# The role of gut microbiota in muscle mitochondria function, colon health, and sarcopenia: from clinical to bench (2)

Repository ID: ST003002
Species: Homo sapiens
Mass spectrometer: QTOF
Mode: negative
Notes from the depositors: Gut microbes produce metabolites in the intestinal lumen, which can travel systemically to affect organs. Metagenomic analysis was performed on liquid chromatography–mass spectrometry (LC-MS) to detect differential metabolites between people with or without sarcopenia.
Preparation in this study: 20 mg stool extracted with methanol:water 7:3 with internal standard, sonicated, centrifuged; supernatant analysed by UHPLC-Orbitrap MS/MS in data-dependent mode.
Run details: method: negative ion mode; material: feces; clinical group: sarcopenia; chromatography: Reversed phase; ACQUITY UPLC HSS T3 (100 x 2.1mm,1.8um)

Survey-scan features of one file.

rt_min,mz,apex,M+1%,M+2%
0.69,283.028,4.3e3,18,14
0.69,334.067,2.6e3,24,-
0.69,143.991,2.2e3,-,-
0.69,61.989,1.9e3,-,-
0.70,201.025,3.0e4,13,9
0.70,141.017,3.0e4,4,-
0.70,396.979,2.2e3,21,24
0.70,980.014,2.1e3,22,-
0.70,381.004,2.0e3,-,-
0.70,478.981,1.9e3,33,38
0.70,494.956,1.6e3,-,-
0.71,156.991,1.7e4,4,5
0.71,59.015,1.1e4,-,-
0.71,299.002,3.3e3,17,23
0.71,336.970,1.7e3,-,-
0.71,145.098,5.7e3,7,-
0.71,227.101,2.1e3,-,-
0.72,340.124,2.8e3,-,-
0.73,425.105,6.1e3,12,-
0.73,194.946,2.2e3,-,-
0.73,307.151,1.7e3,-,-
0.73,259.020,1.7e3,-,-
0.74,78.960,1.1e5,-,-
0.74,96.969,9.5e4,-,-
0.74,132.030,1.2e4,-,-
0.74,168.981,7.0e3,-,-
0.74,167.998,4.4e3,-,-
0.74,196.029,3.6e3,-,-
0.74,232.901,3.1e3,-,-
0.74,178.960,1.8e3,-,-
0.75,146.046,4.3e4,4,-
0.75,243.018,2.1e4,6,-
0.75,102.056,8.6e3,-,-
0.75,80.965,5.7e3,-,-
0.75,305.087,3.5e3,-,-
0.75,213.008,3.1e3,-,-
0.75,253.056,2.0e3,-,-
0.75,257.033,1.9e3,-,-
0.75,124.991,1.9e3,-,-
0.75,193.035,1.7e3,-,-
0.75,110.985,1.6e3,-,-
0.75,94.981,1.6e3,-,-
0.76,227.023,4.7e4,5,3
0.76,79.958,9.1e3,-,-
0.76,170.997,7.3e3,-,-
0.76,268.013,4.2e3,-,-
0.76,197.013,3.6e3,-,-
0.76,139.007,2.6e3,-,-
0.76,185.022,2.4e3,-,-
0.76,152.987,1.8e3,-,-
0.76,124.008,5.4e4,2,3
0.76,120.064,9.0e3,-,-
0.76,179.056,7.1e3,-,-
0.76,131.082,2.7e3,-,-
0.76,341.108,2.6e3,23,-
0.76,340.123,1.8e3,-,-
0.76,174.085,1.6e3,-,-
0.77,145.098,3.3e3,-,-
0.77,118.051,1.7e3,-,-
0.78,201.025,8.5e3,-,-
0.78,184.002,2.2e3,-,-
0.79,156.991,1.1e4,4,6
0.79,141.017,1.1e4,5,-
0.79,59.015,9.3e3,-,-
0.79,183.125,3.4e3,-,-
0.80,89.025,3.4e3,-,-
0.80,263.096,2.1e3,-,-
0.80,130.088,1.9e3,-,-
0.80,100.041,1.6e3,-,-
0.81,158.082,4.2e3,-,-
0.81,101.025,3.7e3,-,-
0.81,114.056,3.1e3,-,-
0.81,119.036,2.4e3,-,-
0.81,203.104,2.2e3,-,-
0.81,113.025,2.0e3,-,-
0.81,159.078,2.0e3,-,-
0.81,71.015,1.7e3,-,-
0.81,290.088,1.8e4,8,-
0.81,168.034,7.4e3,-,-
0.81,251.077,5.0e3,-,-
0.81,169.062,3.8e3,-,-
0.81,161.045,2.7e3,-,-
0.81,318.130,2.6e3,15,-
0.81,173.093,1.7e3,-,-
0.82,172.062,3.4e4,5,-
0.82,88.041,5.3e3,-,-
0.82,128.036,4.9e3,-,-
0.82,200.056,4.0e3,-,-
0.82,221.067,3.6e3,13,-
0.82,260.077,2.5e3,-,-
0.82,160.062,1.9e3,-,-
0.82,132.031,1.9e3,-,-
0.82,424.144,1.9e3,-,-
0.82,158.046,1.9e3,-,-
0.82,496.166,1.7e3,-,-
0.83,174.041,2.8e4,6,-
0.83,130.051,6.2e3,-,-
0.83,115.004,3.0e3,-,-
0.83,176.056,2.3e3,-,-
0.84,323.098,8.8e3,11,-
0.84,177.040,6.7e3,7,-
0.84,116.072,5.3e3,-,-
0.84,133.015,4.8e3,-,-
0.84,191.056,4.2e3,-,-
0.84,128.072,2.5e3,-,-
0.84,216.088,1.9e3,-,-
0.84,196.029,1.8e3,-,-
0.84,175.026,1.8e3,-,-
0.85,166.018,1.2e4,7,-
0.85,227.023,9.2e3,-,-
0.85,175.072,7.6e3,-,-
0.85,132.067,6.7e3,-,-
0.85,253.002,6.3e3,10,-
0.85,184.073,6.1e3,-,-
0.85,202.071,5.0e3,-,-
0.85,140.083,3.8e3,-,-
0.85,305.087,3.8e3,-,-
0.85,230.067,3.5e3,-,-
0.85,287.077,3.4e3,-,-
0.85,163.062,3.2e3,-,-
0.85,205.035,3.1e3,-,-
0.85,249.061,2.7e3,-,-
0.85,193.072,2.7e3,-,-
0.85,243.017,2.7e3,-,-
0.85,194.997,2.4e3,12,-
0.85,263.077,2.0e3,-,-
0.85,237.060,1.9e3,-,-
0.85,218.066,1.8e3,-,-
0.85,216.052,1.8e3,-,-
0.85,217.072,1.7e3,-,-
0.85,139.007,1.7e3,-,-
0.86,204.087,1.8e4,8,-
0.86,268.013,7.6e3,-,-
0.86,80.966,5.8e3,-,-
0.86,111.020,4.1e3,-,-
0.86,170.997,2.7e3,-,-
0.86,219.051,2.7e3,-,-
0.86,272.079,2.7e3,-,-
0.86,233.066,2.5e3,-,-
0.86,152.986,2.3e3,-,-
0.86,168.981,2.3e3,-,-
0.86,231.051,2.2e3,-,-
0.86,189.041,2.1e3,-,-
0.86,292.103,2.0e3,-,-
0.86,206.997,2.0e3,-,-
0.86,147.030,1.9e3,-,-
0.86,215.056,1.8e3,-,-
0.86,159.030,1.8e3,-,-
0.86,205.071,1.8e3,-,-
0.86,327.083,1.7e3,-,-
0.86,155.010,1.7e3,-,-
0.86,188.056,7.6e3,-,-
0.86,187.026,2.2e3,-,-
0.86,257.067,2.0e3,-,-
0.86,271.082,1.9e3,-,-
0.87,199.061,2.7e3,-,-
0.88,386.093,2.0e3,-,-
0.89,201.026,2.3e3,-,-
0.89,249.007,2.0e3,-,-
0.90,180.034,3.8e4,4,3
0.90,151.026,4.6e3,-,-
0.90,217.003,2.2e3,-,-
0.91,186.077,2.1e3,-,-
0.92,186.041,2.3e3,-,-
0.95,78.960,4.0e4,-,-
0.95,96.969,3.0e4,-,-
0.96,160.044,3.8e3,-,-
0.99,254.070,5.9e3,9,-
1.10,195.811,3.3e3,-,-
1.10,197.808,3.2e3,-,-
1.10,160.842,2.5e3,-,-
1.10,162.839,2.3e3,-,-
1.10,199.805,1.7e3,-,-
1.11,197.068,2.9e3,-,-
1.11,386.093,2.6e3,-,-
1.11,98.957,2.0e3,-,-
1.12,96.961,6.6e4,-,-
1.12,204.088,1.2e4,11,-
1.12,135.031,8.0e3,-,-
1.12,61.989,3.7e3,-,-
1.12,111.020,3.4e3,-,-
1.12,323.098,3.4e3,19,-
1.12,368.083,2.9e3,19,-
1.12,122.025,2.8e3,-,-
1.12,180.067,2.6e3,-,-
1.12,228.098,2.6e3,-,-
1.12,78.035,2.4e3,-,-
1.13,188.056,7.9e3,9,-
1.13,252.074,3.5e3,-,-
1.13,87.009,2.2e3,-,-
1.13,305.087,1.7e3,-,-
1.14,151.026,4.7e4,4,-
1.14,108.020,2.6e3,-,-
1.14,89.025,1.7e3,-,-
1.15,160.044,3.4e4,11,3
1.15,180.034,1.4e4,6,4
1.15,116.054,9.3e3,7,5
1.16,249.007,3.0e3,-,-
1.16,206.996,1.6e3,-,-
1.16,200.056,1.6e3,-,-
